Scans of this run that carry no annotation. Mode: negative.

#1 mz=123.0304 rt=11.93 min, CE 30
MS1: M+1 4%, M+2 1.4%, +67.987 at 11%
1. 56.9562, 49
2. 64.0054, 90
3. 65.9973, 251
4. 96.0193, 999

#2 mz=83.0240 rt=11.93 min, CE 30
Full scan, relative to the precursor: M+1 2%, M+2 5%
1. 58.0613, 21
2. 66.9579, 46
3. 68.9813, 23
4. 83.0239, 999

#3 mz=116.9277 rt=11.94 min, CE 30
1. 66.0086, 151
2. 90.0086, 22
3. 99.9248, 266
4. 100.9250, 34
5. 116.9277, 999

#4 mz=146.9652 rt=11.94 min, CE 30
1. 57.9745, 69
2. 61.9872, 999
3. 104.0248, 16

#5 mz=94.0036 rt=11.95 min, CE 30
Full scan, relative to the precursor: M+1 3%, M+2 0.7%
1. 59.9454, 68
2. 65.9972, 177
3. 66.0085, 188
4. 79.9563, 88
5. 94.0036, 999

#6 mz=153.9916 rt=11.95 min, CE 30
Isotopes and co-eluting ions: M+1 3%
1. 62.9759, 19
2. 66.0085, 26
3. 85.0032, 231
4. 87.9994, 999
5. 89.0032, 26
6. 96.9591, 90
7. 103.9942, 33
8. 117.0740, 21
9. 127.0253, 442
10. 139.9701, 20
11. 153.9917, 730

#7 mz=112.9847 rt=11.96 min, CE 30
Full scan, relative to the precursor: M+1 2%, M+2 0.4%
1. 68.9946, 999
2. 95.9513, 28
3. 112.9846, 38

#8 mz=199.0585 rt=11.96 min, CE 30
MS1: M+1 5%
1. 51.0339, 15
2. 57.9744, 45
3. 61.9872, 999
4. 71.0064, 20
5. 79.9471, 23
6. 118.0039, 40
7. 128.0484, 19
8. 164.9653, 36

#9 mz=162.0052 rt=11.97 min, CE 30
1. 61.9872, 100
2. 66.0086, 455
3. 115.9199, 999
4. 116.9202, 85
5. 118.0151, 712
6. 118.9918, 45
7. 119.0187, 16
8. 125.8987, 11
9. 127.8966, 11

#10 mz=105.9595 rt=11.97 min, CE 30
1. 65.0132, 96
2. 74.9939, 13
3. 105.9595, 999

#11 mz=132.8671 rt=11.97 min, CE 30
1. 52.9587, 27
2. 65.9973, 50
3. 68.9945, 954
4. 74.0350, 24
5. 77.0135, 60
6. 90.0088, 152
7. 106.0039, 38
8. 112.9849, 197
9. 115.0032, 62
10. 115.9200, 639
11. 116.9205, 30
12. 132.8672, 999

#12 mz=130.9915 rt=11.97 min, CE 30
1. 54.9099, 12
2. 61.9872, 999
3. 65.9974, 22
4. 68.9969, 21
5. 69.0978, 11
6. 70.0906, 11
7. 77.0133, 21
8. 82.9228, 14
9. 115.9200, 58
10. 130.9919, 17

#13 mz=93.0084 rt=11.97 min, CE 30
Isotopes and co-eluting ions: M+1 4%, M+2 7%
1. 65.0133, 326
2. 65.9973, 999
3. 75.9967, 17
4. 93.0084, 605

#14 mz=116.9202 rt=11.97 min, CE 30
1. 66.0086, 325
2. 73.0283, 21
3. 90.0088, 103
4. 99.9248, 999
5. 100.9250, 93

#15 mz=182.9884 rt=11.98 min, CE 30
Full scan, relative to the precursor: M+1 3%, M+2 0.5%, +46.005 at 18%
1. 68.9946, 637
2. 112.9848, 999

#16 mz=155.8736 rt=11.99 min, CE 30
1. 57.9745, 999
2. 66.0086, 33
3. 77.0054, 269
4. 79.9561, 43
5. 80.9641, 384
6. 85.0033, 439
7. 93.0005, 124
8. 96.9593, 100
9. 97.1315, 24
10. 103.9227, 27
11. 103.9943, 27
12. 108.9898, 133
13. 113.8540, 28
14. 113.9253, 208
15. 155.8736, 998

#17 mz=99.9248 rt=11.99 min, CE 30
1. 98.9479, 19
2. 99.9248, 999

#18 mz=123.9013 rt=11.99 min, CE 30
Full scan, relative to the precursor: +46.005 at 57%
1. 65.9972, 217
2. 74.8833, 40
3. 79.9563, 75
4. 94.9798, 98
5. 96.0192, 390
6. 96.9591, 290
7. 123.9015, 999

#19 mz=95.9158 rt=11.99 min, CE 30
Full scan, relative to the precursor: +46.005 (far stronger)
1. 67.0291, 8
2. 71.8976, 7
3. 79.9562, 61
4. 95.9158, 999

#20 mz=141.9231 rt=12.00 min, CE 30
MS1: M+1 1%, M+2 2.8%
1. 99.9248, 999
2. 100.9250, 63
3. 109.9331, 123
4. 141.9229, 62

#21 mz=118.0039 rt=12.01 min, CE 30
1. 66.0086, 999
2. 67.0121, 11
3. 100.9250, 71
4. 101.9231, 13
5. 118.0041, 169

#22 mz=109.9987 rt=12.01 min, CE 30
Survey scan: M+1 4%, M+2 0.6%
1. 50.9711, 11
2. 65.9974, 21
3. 66.0086, 60
4. 68.9185, 14
5. 99.9247, 67
6. 109.9987, 999

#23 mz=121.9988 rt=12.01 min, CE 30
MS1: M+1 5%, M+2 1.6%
1. 60.0794, 80
2. 61.9870, 510
3. 64.0055, 87
4. 79.9563, 179
5. 96.0194, 999

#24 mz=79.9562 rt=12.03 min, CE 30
1. 79.9562, 999

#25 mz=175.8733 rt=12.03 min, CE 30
1. 79.9563, 39
2. 95.9157, 999

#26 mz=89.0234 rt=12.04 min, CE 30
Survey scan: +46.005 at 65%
1. 63.2779, 41
2. 64.5671, 47
3. 72.3068, 48
4. 85.6294, 47
5. 89.0233, 999

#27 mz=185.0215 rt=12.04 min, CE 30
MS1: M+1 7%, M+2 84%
1. 65.0128, 24
2. 66.0085, 47
3. 68.9945, 36
4. 90.0088, 999
5. 91.0476, 25
6. 114.9890, 50
7. 146.0010, 29
8. 158.0469, 40
9. 164.9738, 51
10. 185.0222, 222

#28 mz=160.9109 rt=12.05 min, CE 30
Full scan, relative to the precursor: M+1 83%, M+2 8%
1. 54.9325, 11
2. 61.9870, 20
3. 65.0129, 14
4. 66.0085, 339
5. 90.0089, 104
6. 101.9593, 14
7. 115.9199, 999
8. 116.9198, 113
9. 116.9277, 92
10. 117.9181, 124
11. 118.0151, 468
12. 120.8520, 14
13. 125.8990, 109
14. 134.0361, 18
15. 134.0466, 51
16. 142.9244, 17
17. 160.9110, 749

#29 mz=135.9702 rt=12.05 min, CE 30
1. 65.0132, 228
2. 65.9971, 91
3. 66.0086, 252
4. 79.9560, 22
5. 80.9640, 164
6. 87.9991, 143
7. 89.0132, 22
8. 93.0196, 217
9. 93.1142, 20
10. 99.9248, 46
11. 100.9249, 31
12. 105.9593, 43
13. 109.0034, 38
14. 109.0509, 91
15. 109.9412, 569
16. 135.9704, 999

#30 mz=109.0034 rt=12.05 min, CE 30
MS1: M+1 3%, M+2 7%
1. 57.9120, 248
2. 66.0085, 632
3. 81.9923, 459
4. 99.9250, 670
5. 109.0031, 999

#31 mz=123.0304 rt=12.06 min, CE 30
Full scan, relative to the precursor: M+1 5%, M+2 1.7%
1. 50.9855, 46
2. 64.0055, 107
3. 65.9973, 65
4. 79.9564, 129
5. 96.0193, 999
6. 102.0706, 56

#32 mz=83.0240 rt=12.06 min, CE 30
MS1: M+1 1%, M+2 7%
1. 66.9579, 93
2. 76.0100, 21
3. 83.0240, 999

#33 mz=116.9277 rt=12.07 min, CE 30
1. 66.0086, 167
2. 90.0086, 19
3. 99.9248, 239
4. 100.9249, 24
5. 116.9277, 999

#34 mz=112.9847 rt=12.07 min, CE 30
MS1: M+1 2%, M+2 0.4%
1. 68.9946, 999
2. 95.9513, 33
3. 112.9847, 29

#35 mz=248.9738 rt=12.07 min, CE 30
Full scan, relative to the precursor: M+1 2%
1. 52.6255, 30
2. 59.8193, 30
3. 99.5090, 36
4. 170.9871, 53
5. 248.9742, 999

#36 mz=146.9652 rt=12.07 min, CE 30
1. 57.9744, 77
2. 61.9872, 999

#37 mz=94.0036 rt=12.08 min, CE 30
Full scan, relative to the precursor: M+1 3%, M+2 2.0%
1. 66.0086, 288
2. 76.9961, 127
3. 79.9559, 475
4. 83.9011, 101
5. 94.0037, 999

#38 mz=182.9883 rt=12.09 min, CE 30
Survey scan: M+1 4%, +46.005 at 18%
1. 68.9946, 600
2. 112.9847, 999

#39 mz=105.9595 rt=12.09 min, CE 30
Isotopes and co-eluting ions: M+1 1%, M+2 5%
1. 52.1677, 10
2. 65.0133, 56
3. 68.2046, 13
4. 70.3184, 13
5. 81.5827, 12
6. 105.9595, 999

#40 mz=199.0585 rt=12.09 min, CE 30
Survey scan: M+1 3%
1. 57.9743, 44
2. 61.9872, 999
3. 77.9571, 17
4. 90.9783, 22
5. 118.0042, 33
6. 164.9680, 39

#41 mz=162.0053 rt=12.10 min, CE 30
1. 61.9872, 106
2. 66.0086, 436
3. 115.9199, 999
4. 116.9199, 73
5. 118.0151, 724
6. 118.9917, 68
7. 127.8969, 14

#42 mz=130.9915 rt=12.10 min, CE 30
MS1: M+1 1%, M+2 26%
1. 61.9038, 12
2. 61.9872, 999
3. 65.9975, 21
4. 78.0198, 13
5. 87.0441, 21
6. 89.0135, 14
7. 96.9340, 15
8. 103.9023, 15
9. 104.0120, 14
10. 115.9199, 62
11. 130.9920, 16

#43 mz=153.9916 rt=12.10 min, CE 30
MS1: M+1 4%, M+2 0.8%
1. 66.0086, 34
2. 67.0107, 21
3. 85.0032, 337
4. 85.9281, 24
5. 87.9994, 999
6. 96.9591, 61
7. 103.9945, 50
8. 127.0255, 549
9. 153.9916, 690

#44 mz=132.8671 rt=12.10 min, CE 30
1. 65.9970, 28
2. 68.9946, 910
3. 77.0131, 34
4. 82.0396, 25
5. 90.0087, 56
6. 106.0039, 63
7. 112.9846, 343
8. 115.9199, 436
9. 132.8672, 999

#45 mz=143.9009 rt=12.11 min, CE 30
1. 79.9562, 999
2. 80.9640, 22
3. 80.9946, 32
4. 100.9251, 16
5. 101.9233, 16
6. 115.9200, 19
7. 143.9012, 33

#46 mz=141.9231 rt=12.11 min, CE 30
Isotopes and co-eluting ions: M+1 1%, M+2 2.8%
1. 99.9249, 999
2. 100.9250, 70
3. 109.9330, 137
4. 141.9233, 74

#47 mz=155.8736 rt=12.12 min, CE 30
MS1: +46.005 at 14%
1. 57.9745, 999
2. 66.0085, 58
3. 77.0056, 253
4. 79.9562, 31
5. 80.9641, 393
6. 85.0033, 397
7. 93.0006, 36
8. 96.9596, 43
9. 107.9051, 28
10. 108.9897, 71
11. 113.9254, 170
12. 155.8739, 860

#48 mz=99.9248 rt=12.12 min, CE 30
1. 55.0778, 8
2. 58.9172, 9
3. 99.9248, 999

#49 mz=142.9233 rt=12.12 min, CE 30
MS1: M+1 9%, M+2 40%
1. 79.9563, 999
2. 99.9249, 170
3. 100.9249, 120
4. 101.9232, 17
5. 109.9331, 21

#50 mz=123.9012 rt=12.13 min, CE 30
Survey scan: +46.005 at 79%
1. 65.9973, 184
2. 79.9563, 80
3. 92.0085, 51
4. 94.9799, 162
5. 96.0193, 334
6. 96.9593, 320
7. 117.9770, 44
8. 123.9013, 999

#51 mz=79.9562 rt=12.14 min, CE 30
1. 79.9562, 999

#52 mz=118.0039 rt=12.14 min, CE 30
1. 66.0086, 999
2. 67.0119, 24
3. 100.9249, 73
4. 101.9232, 25
5. 118.0041, 167

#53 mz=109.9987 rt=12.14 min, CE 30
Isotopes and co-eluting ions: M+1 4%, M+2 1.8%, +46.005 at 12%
1. 52.9571, 19
2. 65.9972, 28
3. 66.0086, 22
4. 69.9531, 17
5. 82.0475, 16
6. 99.9249, 73
7. 109.9987, 999

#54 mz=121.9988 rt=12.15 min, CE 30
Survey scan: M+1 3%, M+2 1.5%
1. 59.0605, 77
2. 61.9871, 564
3. 67.0341, 81
4. 79.9564, 357
5. 96.0193, 999
6. 101.8522, 101
7. 121.9987, 157

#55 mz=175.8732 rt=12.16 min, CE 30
1. 79.9562, 41
2. 80.9639, 15
3. 95.9158, 999

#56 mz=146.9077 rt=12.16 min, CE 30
1. 57.9745, 69
2. 61.9872, 999
3. 104.0247, 12
4. 146.9080, 45

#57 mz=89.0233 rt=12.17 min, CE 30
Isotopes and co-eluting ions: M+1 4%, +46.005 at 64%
1. 52.6122, 43
2. 53.2069, 51
3. 69.6351, 46
4. 71.5632, 53
5. 81.5514, 54
6. 89.0234, 999

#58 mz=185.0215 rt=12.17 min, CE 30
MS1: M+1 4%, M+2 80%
1. 53.9825, 24
2. 66.0083, 41
3. 68.9943, 32
4. 79.0732, 26
5. 90.0087, 999
6. 158.0105, 43
7. 164.9606, 56
8. 185.0219, 220

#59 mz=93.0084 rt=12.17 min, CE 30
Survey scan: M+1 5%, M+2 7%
1. 61.8955, 14
2. 65.0133, 291
3. 65.9974, 999
4. 67.0006, 17
5. 93.0085, 552

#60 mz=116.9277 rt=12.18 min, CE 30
1. 66.0086, 204
2. 73.0281, 5
3. 90.0088, 47
4. 99.9248, 251
5. 100.9250, 24
6. 116.9277, 999

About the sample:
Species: Homo sapiens
Mass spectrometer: Thermo Q Exactive Orbitrap
Preparation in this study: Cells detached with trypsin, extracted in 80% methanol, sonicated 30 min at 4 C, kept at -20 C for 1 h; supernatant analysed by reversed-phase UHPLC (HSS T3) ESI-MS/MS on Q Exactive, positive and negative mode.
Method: negative mode, reversed phase
Time: 24 h
Strain: 5637 bladder cancer cell line
Material: cultured cells
Sample: treatment: Hypoxia plus glucose restriction
Data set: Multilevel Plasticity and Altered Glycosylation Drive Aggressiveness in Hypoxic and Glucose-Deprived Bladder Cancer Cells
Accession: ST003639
